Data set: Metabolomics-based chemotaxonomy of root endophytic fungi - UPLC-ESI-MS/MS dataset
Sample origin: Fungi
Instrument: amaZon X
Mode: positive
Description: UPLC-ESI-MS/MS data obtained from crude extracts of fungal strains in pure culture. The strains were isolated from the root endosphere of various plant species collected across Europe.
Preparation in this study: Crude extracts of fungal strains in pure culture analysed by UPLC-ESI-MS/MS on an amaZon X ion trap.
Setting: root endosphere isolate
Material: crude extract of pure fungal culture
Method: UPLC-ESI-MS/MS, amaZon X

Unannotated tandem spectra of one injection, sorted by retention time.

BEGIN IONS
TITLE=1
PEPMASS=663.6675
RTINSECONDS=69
441.288 9
495.245 32
496.187 18
549.246 11
551.261 92
552.299 52
571.294 9
607.242 100
607.432 28
608.341 31
END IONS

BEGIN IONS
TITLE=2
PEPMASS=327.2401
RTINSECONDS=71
198.906 34
231.078 54
233.168 34
266.148 23
283.259 100
285.022 23
306.898 29
307.902 59
308.146 28
309.075 31
END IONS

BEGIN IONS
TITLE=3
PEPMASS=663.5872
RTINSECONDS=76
384.023 11
441.129 11
495.271 33
496.189 15
551.197 85
551.540 10
552.261 46
552.989 9
607.271 100
608.263 15
END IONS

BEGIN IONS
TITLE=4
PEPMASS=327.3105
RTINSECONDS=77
137.147 39
224.993 36
231.044 100
232.094 44
252.897 87
265.115 44
282.085 44
295.022 43
308.010 36
309.186 56
END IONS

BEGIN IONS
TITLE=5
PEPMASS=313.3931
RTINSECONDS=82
106.021 44
111.077 38
123.156 61
217.086 36
230.865 44
251.084 42
268.959 52
281.144 89
295.039 100
311.272 37
END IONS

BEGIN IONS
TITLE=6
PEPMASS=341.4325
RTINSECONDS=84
116.959 57
137.039 57
191.084 90
285.315 100
294.020 57
309.178 55
312.140 59
318.366 90
323.199 98
324.021 69
END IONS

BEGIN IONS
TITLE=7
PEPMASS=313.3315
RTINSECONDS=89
123.116 25
140.994 18
211.109 29
215.209 29
237.204 23
257.197 100
266.045 32
269.229 30
281.054 21
296.211 32
END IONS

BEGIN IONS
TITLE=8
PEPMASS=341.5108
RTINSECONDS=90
165.115 45
230.054 42
267.991 72
285.343 46
312.080 73
314.264 40
319.178 73
322.116 74
323.162 55
330.991 100
END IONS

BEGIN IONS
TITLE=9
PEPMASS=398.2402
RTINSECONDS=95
242.053 36
252.898 40
269.241 53
310.123 84
323.203 37
338.192 37
339.337 37
378.304 100
380.263 36
381.685 37
END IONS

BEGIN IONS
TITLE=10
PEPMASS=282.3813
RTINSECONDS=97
136.939 10
163.178 10
175.115 9
179.175 10
197.112 11
245.106 21
247.211 73
248.241 16
263.196 16
265.258 100
END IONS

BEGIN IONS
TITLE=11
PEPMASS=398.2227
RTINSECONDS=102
189.084 100
205.090 79
310.052 71
348.240 78
377.371 94
378.178 81
380.272 76
381.085 72
389.200 76
394.680 78
END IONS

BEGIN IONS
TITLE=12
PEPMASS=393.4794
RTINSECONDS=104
224.209 41
251.102 49
267.071 76
268.127 100
269.144 73
316.367 39
337.169 40
375.006 44
376.153 58
377.215 78
END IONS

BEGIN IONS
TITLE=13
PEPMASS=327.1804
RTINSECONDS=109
215.053 68
230.172 42
231.139 71
252.928 100
267.887 52
277.960 33
281.959 31
307.133 64
309.280 34
311.178 32
END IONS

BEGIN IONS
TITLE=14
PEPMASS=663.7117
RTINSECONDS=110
382.148 13
475.366 8
549.257 14
551.297 100
552.307 32
599.929 7
607.336 91
608.325 9
617.772 13
644.854 11
END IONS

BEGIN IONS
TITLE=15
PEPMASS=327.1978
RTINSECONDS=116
223.959 71
230.080 81
236.959 66
247.115 69
271.084 76
283.116 90
295.064 67
307.894 88
309.235 100
321.960 100
END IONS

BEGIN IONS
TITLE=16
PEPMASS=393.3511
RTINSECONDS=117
241.022 22
251.149 21
253.157 21
268.085 100
269.053 23
290.964 26
292.147 21
335.209 25
336.084 29
376.297 37
END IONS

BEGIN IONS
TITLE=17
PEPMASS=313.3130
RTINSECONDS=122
151.116 42
157.178 51
172.131 100
187.084 52
219.241 66
252.178 63
257.055 99
265.272 41
277.147 44
309.991 69
END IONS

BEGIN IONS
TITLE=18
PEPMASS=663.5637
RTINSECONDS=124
410.085 12
495.318 35
496.265 12
516.188 16
551.255 94
552.281 64
583.815 23
606.989 20
607.313 100
608.352 17
END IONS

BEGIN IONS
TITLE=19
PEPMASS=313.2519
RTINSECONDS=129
109.122 92
123.022 43
133.115 63
163.084 54
172.209 34
229.116 86
239.027 70
254.022 100
280.053 33
295.107 56
END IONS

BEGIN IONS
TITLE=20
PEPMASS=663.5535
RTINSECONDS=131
336.233 11
495.191 12
496.223 15
551.248 49
551.401 10
551.575 11
552.027 11
552.283 26
607.320 100
608.277 31
END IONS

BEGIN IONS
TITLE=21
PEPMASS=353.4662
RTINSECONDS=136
149.991 37
214.977 55
237.146 51
270.999 39
285.043 94
316.116 60
324.303 55
334.111 71
335.158 44
336.056 100
END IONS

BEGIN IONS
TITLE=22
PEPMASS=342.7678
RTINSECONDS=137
109.019 82
249.303 42
283.334 34
291.147 37
300.209 35
313.272 40
314.053 100
321.960 73
325.069 39
326.073 41
END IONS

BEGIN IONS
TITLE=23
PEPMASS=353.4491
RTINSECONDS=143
164.997 57
215.010 100
243.959 32
262.866 32
285.030 68
295.272 41
318.163 31
334.178 69
336.135 60
336.927 35
END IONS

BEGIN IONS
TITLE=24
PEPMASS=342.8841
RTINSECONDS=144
111.053 38
267.241 48
269.081 51
285.299 53
301.921 40
303.741 54
308.155 46
323.013 37
325.062 100
326.022 71
END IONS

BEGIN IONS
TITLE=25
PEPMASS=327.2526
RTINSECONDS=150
199.208 49
213.085 28
230.063 39
231.000 100
267.165 23
281.087 38
296.178 31
309.116 31
311.179 30
312.834 30
END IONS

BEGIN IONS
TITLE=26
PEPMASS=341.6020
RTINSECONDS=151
123.084 70
165.022 48
227.053 62
246.934 54
270.959 52
282.153 100
282.898 55
322.248 100
324.241 56
325.191 85
END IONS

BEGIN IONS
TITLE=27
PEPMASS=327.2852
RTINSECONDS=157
136.990 25
199.017 87
215.202 93
216.115 39
231.038 100
285.116 22
301.147 28
308.022 21
310.960 25
313.147 29
END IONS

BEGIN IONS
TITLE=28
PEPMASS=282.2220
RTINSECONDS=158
109.079 19
114.147 20
149.126 23
165.026 21
177.053 12
209.959 13
223.053 13
247.228 100
264.138 13
265.270 55
END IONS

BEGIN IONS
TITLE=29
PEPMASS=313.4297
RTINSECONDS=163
109.088 36
169.019 71
239.178 41
251.147 36
252.078 35
255.997 40
257.054 61
267.111 100
295.157 64
296.367 44
END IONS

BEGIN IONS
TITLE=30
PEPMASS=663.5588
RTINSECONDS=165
336.146 14
495.221 83
533.715 11
549.222 11
551.273 78
552.245 52
607.246 100
608.263 38
618.742 11
646.781 11
END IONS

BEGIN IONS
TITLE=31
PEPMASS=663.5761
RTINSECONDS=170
364.428 13
484.337 13
495.178 25
496.282 20
551.252 100
552.235 35
607.276 74
608.336 16
640.321 17
645.896 12
END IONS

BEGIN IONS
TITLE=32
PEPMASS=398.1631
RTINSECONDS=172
156.084 60
173.022 69
217.161 53
263.116 60
310.089 55
338.277 100
363.173 54
378.342 60
379.200 72
382.241 88
END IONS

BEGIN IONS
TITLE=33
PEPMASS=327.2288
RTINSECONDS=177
137.048 51
231.085 29
248.789 50
277.209 24
279.110 76
296.053 27
299.803 37
307.983 71
309.082 100
310.928 24
END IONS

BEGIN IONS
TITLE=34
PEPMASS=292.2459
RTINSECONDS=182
107.082 15
166.147 22
194.834 15
228.150 25
246.083 100
247.741 16
272.132 19
273.051 61
274.119 41
275.028 15
END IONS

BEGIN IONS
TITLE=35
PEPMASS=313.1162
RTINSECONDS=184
162.928 53
176.929 67
205.012 92
227.057 60
231.147 64
266.085 53
271.084 91
289.275 55
292.928 100
293.154 76
END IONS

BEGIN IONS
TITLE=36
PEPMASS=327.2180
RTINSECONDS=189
133.084 23
195.061 39
199.098 100
224.053 56
230.022 22
232.115 21
238.990 28
251.178 22
271.115 54
283.254 31
END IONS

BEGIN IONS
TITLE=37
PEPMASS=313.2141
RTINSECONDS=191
109.053 42
122.959 56
185.959 59
215.990 41
247.116 85
256.303 60
277.135 90
293.147 64
294.087 100
298.209 47
END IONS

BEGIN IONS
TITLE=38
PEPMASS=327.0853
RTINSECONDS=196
199.099 99
216.084 40
228.116 47
231.109 86
232.022 38
246.022 37
266.928 41
293.147 74
307.193 100
308.740 41
END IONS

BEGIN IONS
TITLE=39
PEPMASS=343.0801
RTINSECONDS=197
109.087 32
248.084 45
266.928 39
283.065 38
297.007 44
311.039 68
323.054 56
324.142 42
324.958 42
327.138 100
END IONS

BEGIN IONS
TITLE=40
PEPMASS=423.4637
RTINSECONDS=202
281.146 40
289.053 30
299.053 38
305.147 43
310.143 59
343.116 31
359.210 60
389.198 48
404.096 100
405.065 60
END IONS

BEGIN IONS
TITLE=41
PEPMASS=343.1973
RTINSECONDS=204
227.241 8
282.998 12
287.053 13
299.834 8
308.069 13
311.022 15
315.091 11
323.147 21
324.132 8
327.138 100
END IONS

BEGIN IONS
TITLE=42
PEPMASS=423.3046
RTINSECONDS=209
136.022 51
261.092 65
278.140 36
287.897 46
302.934 39
358.961 58
378.908 72
404.360 93
405.012 100
406.132 79
END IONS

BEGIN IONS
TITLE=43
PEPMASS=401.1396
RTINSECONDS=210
133.106 97
145.020 41
177.011 54
251.104 47
280.084 51
313.056 100
356.990 55
357.188 98
377.880 44
399.290 45
END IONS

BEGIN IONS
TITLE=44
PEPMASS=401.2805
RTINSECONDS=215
133.075 100
145.023 57
151.019 34
189.031 36
195.054 41
283.088 42
313.145 33
366.084 38
383.106 55
385.004 47
END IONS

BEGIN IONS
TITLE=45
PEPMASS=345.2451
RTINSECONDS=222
169.054 16
313.059 100
314.068 20
327.109 9
END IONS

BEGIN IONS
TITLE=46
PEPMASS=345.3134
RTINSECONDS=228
169.029 15
199.050 4
273.268 5
313.047 100
314.048 23
327.090 15
328.131 14
329.274 3
END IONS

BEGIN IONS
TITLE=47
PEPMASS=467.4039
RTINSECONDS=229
227.948 23
253.046 37
334.005 34
406.185 33
423.178 100
424.976 25
448.241 72
449.155 28
451.054 19
453.522 20
END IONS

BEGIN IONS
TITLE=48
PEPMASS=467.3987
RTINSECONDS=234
305.993 25
334.106 37
335.221 25
362.982 24
423.117 90
448.076 100
449.277 40
450.040 65
450.389 30
465.349 25
END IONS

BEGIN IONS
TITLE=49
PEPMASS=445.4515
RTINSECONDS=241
133.085 84
177.124 94
195.089 65
239.044 59
400.024 75
401.120 100
415.044 68
427.080 93
428.195 100
429.089 70
END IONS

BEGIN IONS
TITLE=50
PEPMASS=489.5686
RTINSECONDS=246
177.055 78
189.040 57
239.094 42
251.156 40
283.120 51
357.159 36
401.167 73
445.177 100
470.324 36
471.153 46
END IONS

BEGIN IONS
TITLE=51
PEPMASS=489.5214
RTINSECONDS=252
145.105 37
177.033 100
189.010 85
239.067 38
295.104 84
339.105 78
401.158 69
445.231 98
471.186 37
473.211 52
END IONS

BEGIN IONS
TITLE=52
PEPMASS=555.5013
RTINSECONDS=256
382.088 14
405.167 24
424.116 25
429.179 15
449.148 24
467.366 30
511.212 100
512.193 25
513.192 13
536.115 18
END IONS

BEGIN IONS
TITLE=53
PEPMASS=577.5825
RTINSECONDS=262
176.819 93
215.202 95
221.123 43
239.115 86
251.155 49
295.194 65
339.120 100
383.200 63
489.228 84
533.225 69
END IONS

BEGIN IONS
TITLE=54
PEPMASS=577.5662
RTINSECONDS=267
177.087 75
215.026 30
239.087 73
283.078 78
295.057 64
328.034 32
339.163 27
489.206 97
533.182 100
561.201 28
END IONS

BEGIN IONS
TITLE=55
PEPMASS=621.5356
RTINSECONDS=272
177.047 43
239.028 35
251.112 40
283.087 58
295.205 41
327.128 39
471.221 45
515.115 36
533.265 70
577.271 100
END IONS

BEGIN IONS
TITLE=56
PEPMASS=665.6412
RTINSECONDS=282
238.948 46
259.140 25
283.071 32
336.066 29
427.231 32
471.090 25
577.242 74
608.266 32
621.286 100
646.005 27
END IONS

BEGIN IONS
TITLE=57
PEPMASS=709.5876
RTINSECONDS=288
283.174 90
295.107 53
532.105 36
559.194 34
621.214 49
662.268 37
665.283 49
690.013 100
691.160 69
692.303 36
END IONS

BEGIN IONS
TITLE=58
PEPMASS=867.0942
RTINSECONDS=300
412.337 21
414.306 7
704.411 7
720.383 59
721.422 31
722.420 50
723.390 9
850.464 100
864.433 24
865.381 9
END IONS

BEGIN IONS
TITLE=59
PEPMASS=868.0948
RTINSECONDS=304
396.366 3
414.326 7
704.485 5
720.418 10
721.393 6
722.417 39
723.415 13
850.511 100
851.438 54
866.467 11
END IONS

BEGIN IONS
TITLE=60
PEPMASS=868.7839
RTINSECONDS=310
704.377 5
705.378 3
720.417 4
722.441 12
723.396 7
850.491 100
850.784 4
851.445 51
852.468 32
866.484 21
END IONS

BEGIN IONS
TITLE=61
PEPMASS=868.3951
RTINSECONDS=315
412.330 22
414.310 27
720.384 32
721.441 18
722.461 87
723.401 31
724.417 9
850.448 45
851.491 26
866.452 100
END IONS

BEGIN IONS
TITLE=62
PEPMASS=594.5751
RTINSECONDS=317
383.183 3
432.300 13
433.354 3
438.118 3
489.220 3
575.131 6
576.207 7
577.240 100
578.176 28
END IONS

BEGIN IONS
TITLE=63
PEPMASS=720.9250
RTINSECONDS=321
394.269 10
396.324 15
412.322 57
413.311 15
414.314 47
574.299 100
575.331 43
576.303 82
577.356 16
704.365 59
END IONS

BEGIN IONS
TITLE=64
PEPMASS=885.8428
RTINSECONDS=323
414.266 7
432.306 18
722.403 8
738.471 13
740.425 100
741.414 38
866.472 23
867.446 12
882.480 68
883.440 44
END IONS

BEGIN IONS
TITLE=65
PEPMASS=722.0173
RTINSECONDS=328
412.308 33
413.300 17
414.324 43
415.296 10
574.315 40
575.319 18
576.339 100
577.344 31
704.344 20
720.392 94
END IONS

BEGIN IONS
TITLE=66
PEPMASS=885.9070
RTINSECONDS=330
396.295 17
414.315 26
430.316 28
722.407 48
723.419 24
738.414 100
739.396 53
740.434 31
866.445 21
882.562 15
END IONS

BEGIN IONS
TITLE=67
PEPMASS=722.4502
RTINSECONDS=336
378.291 18
396.285 8
414.292 47
415.312 13
576.342 100
577.318 34
578.334 14
704.349 30
705.458 10
720.323 8
END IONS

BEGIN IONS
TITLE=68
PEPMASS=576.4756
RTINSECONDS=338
396.268 17
398.344 29
413.253 40
414.349 97
415.309 27
557.189 17
558.280 100
559.022 22
559.329 39
560.227 42
END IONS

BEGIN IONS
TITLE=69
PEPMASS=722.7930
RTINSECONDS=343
378.311 8
380.320 20
414.329 47
415.252 15
416.360 9
576.334 65
577.382 24
704.377 100
705.357 46
720.403 17
END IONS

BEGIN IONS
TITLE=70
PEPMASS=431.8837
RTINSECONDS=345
199.030 18
251.135 53
384.103 21
400.225 22
412.239 79
413.230 77
414.257 52
415.171 100
416.244 21
430.286 80
END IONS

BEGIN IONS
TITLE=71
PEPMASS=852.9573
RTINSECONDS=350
398.343 21
399.321 6
706.420 100
707.366 45
708.395 10
END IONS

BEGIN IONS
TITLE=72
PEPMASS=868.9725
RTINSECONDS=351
380.338 7
398.344 70
399.315 17
400.255 9
706.415 100
707.411 58
708.357 8
722.372 92
723.444 38
724.305 6
END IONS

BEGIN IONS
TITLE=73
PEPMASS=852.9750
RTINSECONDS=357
380.309 4
398.343 23
399.272 7
560.392 3
706.431 100
707.411 41
708.413 17
END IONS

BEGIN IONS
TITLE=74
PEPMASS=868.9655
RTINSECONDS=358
380.321 6
398.328 20
399.298 8
560.365 7
706.404 85
707.434 35
708.378 6
722.420 100
723.389 45
724.445 8
END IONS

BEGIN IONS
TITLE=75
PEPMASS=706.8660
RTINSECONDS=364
380.393 8
398.310 62
399.300 13
560.358 100
561.353 42
562.307 7
END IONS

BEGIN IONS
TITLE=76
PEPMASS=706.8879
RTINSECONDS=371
380.303 8
398.309 46
399.357 18
400.274 4
560.343 100
561.325 35
562.361 9
END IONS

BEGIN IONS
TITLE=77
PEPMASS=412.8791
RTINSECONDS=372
145.047 15
171.115 12
212.146 14
249.117 11
254.240 12
349.027 12
383.128 13
393.165 24
394.340 100
395.307 60
END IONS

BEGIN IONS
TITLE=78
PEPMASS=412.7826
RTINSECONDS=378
173.038 19
207.089 18
267.049 33
283.161 17
382.255 20
384.269 30
394.295 100
395.244 52
396.242 55
397.224 58
END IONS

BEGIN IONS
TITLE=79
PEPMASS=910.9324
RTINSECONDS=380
398.339 11
706.464 20
748.454 31
749.478 14
764.479 100
765.464 47
766.460 11
850.475 20
851.509 10
908.578 39
END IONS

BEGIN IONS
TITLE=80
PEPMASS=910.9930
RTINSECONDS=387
380.317 9
398.354 31
399.288 11
748.430 100
749.417 40
764.427 99
765.438 37
766.424 11
850.509 38
851.478 23
END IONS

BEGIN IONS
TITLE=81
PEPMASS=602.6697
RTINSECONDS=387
380.364 16
381.422 7
398.329 84
399.171 11
441.196 5
457.366 5
540.214 5
542.309 100
543.361 25
585.147 7
END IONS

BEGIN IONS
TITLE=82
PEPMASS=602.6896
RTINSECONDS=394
398.317 100
399.318 28
423.280 16
439.260 31
440.293 16
441.265 22
542.342 52
543.389 25
556.269 32
586.253 47
END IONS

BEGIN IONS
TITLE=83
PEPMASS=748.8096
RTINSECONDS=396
380.328 12
398.343 100
399.322 29
400.341 6
602.349 95
603.351 40
604.301 7
688.379 60
689.406 25
746.389 11
END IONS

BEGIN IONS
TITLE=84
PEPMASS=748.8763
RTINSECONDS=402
380.320 16
381.248 4
398.383 15
602.328 100
603.348 57
604.352 10
688.386 34
689.390 8
704.353 3
END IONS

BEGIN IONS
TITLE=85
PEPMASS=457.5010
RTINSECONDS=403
355.213 15
396.332 14
403.241 15
421.222 55
422.225 20
423.242 12
438.182 23
439.230 100
440.282 35
441.219 39
END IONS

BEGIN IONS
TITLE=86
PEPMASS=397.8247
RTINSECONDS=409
126.124 30
157.107 32
159.071 43
253.216 24
327.193 45
380.230 29
381.317 48
382.262 56
383.343 19
396.231 100
END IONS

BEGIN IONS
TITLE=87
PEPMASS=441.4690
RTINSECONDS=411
281.141 9
283.157 13
285.173 21
311.178 13
393.230 15
405.248 38
421.243 26
422.242 14
423.258 100
424.259 33
END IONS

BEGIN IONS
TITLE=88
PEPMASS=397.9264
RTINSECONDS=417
147.109 17
157.038 31
253.237 16
327.284 17
378.237 28
379.270 41
381.236 31
382.215 22
386.084 16
396.314 100
END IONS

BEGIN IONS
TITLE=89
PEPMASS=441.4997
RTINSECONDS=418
265.135 11
293.169 15
295.164 21
323.185 10
405.224 45
421.228 13
422.185 13
423.259 100
424.242 26
425.245 26
END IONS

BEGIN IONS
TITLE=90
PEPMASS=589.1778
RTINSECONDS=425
267.143 4
269.163 6
295.145 3
409.292 21
410.231 7
425.243 7
427.282 100
428.287 23
570.269 5
571.274 6
END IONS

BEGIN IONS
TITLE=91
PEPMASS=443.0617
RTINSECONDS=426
265.141 9
267.154 12
285.150 16
405.233 15
407.262 34
408.248 9
423.235 45
424.230 16
425.277 100
426.330 17
END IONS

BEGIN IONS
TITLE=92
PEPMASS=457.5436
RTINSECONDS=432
227.133 9
391.231 75
392.242 22
409.244 100
410.240 33
421.199 13
423.224 5
439.233 46
440.263 15
441.216 10
END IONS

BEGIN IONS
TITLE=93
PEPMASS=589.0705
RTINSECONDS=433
407.283 23
409.303 33
425.273 67
426.305 15
427.304 92
428.284 32
540.336 18
569.233 16
570.290 100
571.322 53
END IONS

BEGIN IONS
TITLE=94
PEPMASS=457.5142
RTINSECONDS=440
283.187 16
391.206 18
403.196 23
409.205 27
421.232 37
422.267 10
438.209 19
439.235 100
440.266 20
441.234 39
END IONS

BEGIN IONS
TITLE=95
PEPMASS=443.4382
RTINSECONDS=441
269.149 8
283.177 7
297.247 5
407.318 17
408.270 6
423.273 5
424.279 9
425.277 100
426.271 29
427.197 7
END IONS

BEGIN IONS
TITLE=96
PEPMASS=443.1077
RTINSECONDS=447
171.113 7
229.147 20
267.152 10
283.178 9
405.237 12
407.275 18
423.250 49
424.273 13
425.272 100
426.252 20
END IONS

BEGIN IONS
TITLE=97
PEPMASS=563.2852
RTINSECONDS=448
279.115 14
365.213 10
383.259 16
401.274 100
402.269 35
543.225 31
544.177 18
545.229 48
546.210 17
547.275 18
END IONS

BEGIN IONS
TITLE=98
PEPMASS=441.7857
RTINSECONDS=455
171.080 27
265.138 29
267.137 28
293.117 32
295.177 43
405.267 48
407.233 25
423.240 100
424.256 36
425.289 56
END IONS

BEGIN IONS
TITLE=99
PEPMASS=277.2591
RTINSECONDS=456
149.112 42
198.964 54
214.209 31
239.209 84
241.147 31
256.995 39
257.255 41
259.180 29
263.053 60
274.336 100
END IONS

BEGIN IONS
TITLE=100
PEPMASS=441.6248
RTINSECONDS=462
267.182 10
283.133 13
393.206 19
405.221 24
407.252 10
411.188 10
422.241 18
423.248 100
424.266 27
425.258 30
END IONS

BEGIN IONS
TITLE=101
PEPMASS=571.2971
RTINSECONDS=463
251.133 4
267.132 8
269.184 17
309.235 6
311.220 3
321.177 4
379.222 6
391.275 8
409.274 100
410.272 24
END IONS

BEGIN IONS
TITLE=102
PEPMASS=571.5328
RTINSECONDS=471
391.250 13
407.247 8
408.267 21
409.293 100
410.317 20
535.254 9
552.142 16
553.233 25
554.280 22
555.242 13
END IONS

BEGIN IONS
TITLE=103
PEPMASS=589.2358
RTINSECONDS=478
407.300 30
409.279 16
425.302 46
426.293 16
427.314 69
428.295 23
569.274 30
570.271 14
571.278 100
572.312 40
END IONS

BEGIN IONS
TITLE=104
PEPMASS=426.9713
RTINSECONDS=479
269.185 7
283.143 7
285.180 11
325.229 11
327.204 8
389.294 11
395.279 12
407.250 100
408.249 31
409.257 24
END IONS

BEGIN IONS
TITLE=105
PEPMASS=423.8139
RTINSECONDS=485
243.143 61
265.104 44
266.159 33
267.076 34
281.098 38
283.106 44
393.249 44
405.234 100
406.289 32
407.220 98
END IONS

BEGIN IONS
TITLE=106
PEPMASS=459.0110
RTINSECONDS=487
283.208 8
395.210 8
405.245 10
421.327 52
422.297 18
423.289 41
439.249 100
440.273 31
441.254 83
442.294 17
END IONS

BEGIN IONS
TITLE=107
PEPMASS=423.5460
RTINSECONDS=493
225.049 27
251.198 37
265.075 30
267.138 65
295.078 93
351.068 80
369.086 72
393.202 33
405.229 100
407.250 74
END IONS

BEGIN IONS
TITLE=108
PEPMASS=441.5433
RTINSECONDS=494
283.102 8
393.245 38
394.203 14
395.236 9
397.361 13
405.226 18
422.235 12
423.284 100
424.253 31
425.194 12
END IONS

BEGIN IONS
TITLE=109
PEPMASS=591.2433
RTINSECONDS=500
409.304 3
411.351 5
427.306 14
428.301 13
429.293 100
430.315 24
573.274 7
END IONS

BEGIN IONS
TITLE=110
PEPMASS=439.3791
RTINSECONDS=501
267.145 17
283.146 26
285.162 30
335.215 17
393.254 100
394.241 25
395.253 57
396.274 17
421.238 50
423.289 18
END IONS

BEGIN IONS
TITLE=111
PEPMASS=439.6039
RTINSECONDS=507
267.103 31
283.105 27
285.154 35
286.167 29
393.247 64
395.279 80
403.259 31
421.270 100
422.235 30
423.235 27
END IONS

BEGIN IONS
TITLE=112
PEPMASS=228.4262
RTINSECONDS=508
106.992 60
139.051 23
181.022 18
184.084 15
185.063 100
186.834 19
191.168 75
199.128 30
209.123 50
210.022 24
END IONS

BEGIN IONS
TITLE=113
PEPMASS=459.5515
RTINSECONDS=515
423.281 11
424.303 6
425.288 7
440.313 5
441.280 100
442.249 28
443.307 10
END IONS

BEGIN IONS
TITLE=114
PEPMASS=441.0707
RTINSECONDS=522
189.039 16
267.177 12
281.087 16
393.165 28
403.204 18
405.244 20
421.282 98
422.246 30
423.236 100
424.287 23
END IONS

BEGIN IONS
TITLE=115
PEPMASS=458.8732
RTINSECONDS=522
421.223 16
422.272 6
423.237 15
424.306 5
439.273 100
440.243 27
441.246 71
442.266 20
END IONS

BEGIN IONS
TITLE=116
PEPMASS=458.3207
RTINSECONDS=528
255.232 12
309.167 5
311.165 5
379.270 6
421.252 21
422.238 8
423.254 17
439.269 63
440.238 19
441.225 100
END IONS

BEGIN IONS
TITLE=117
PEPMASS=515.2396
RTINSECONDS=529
396.196 22
439.272 14
483.399 15
487.327 100
488.226 24
495.254 63
496.301 47
497.346 48
498.351 37
499.171 16
END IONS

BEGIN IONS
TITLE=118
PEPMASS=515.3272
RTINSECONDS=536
309.134 40
327.167 13
409.305 13
478.312 18
479.344 14
487.218 15
495.280 100
496.278 78
497.264 73
498.218 44
END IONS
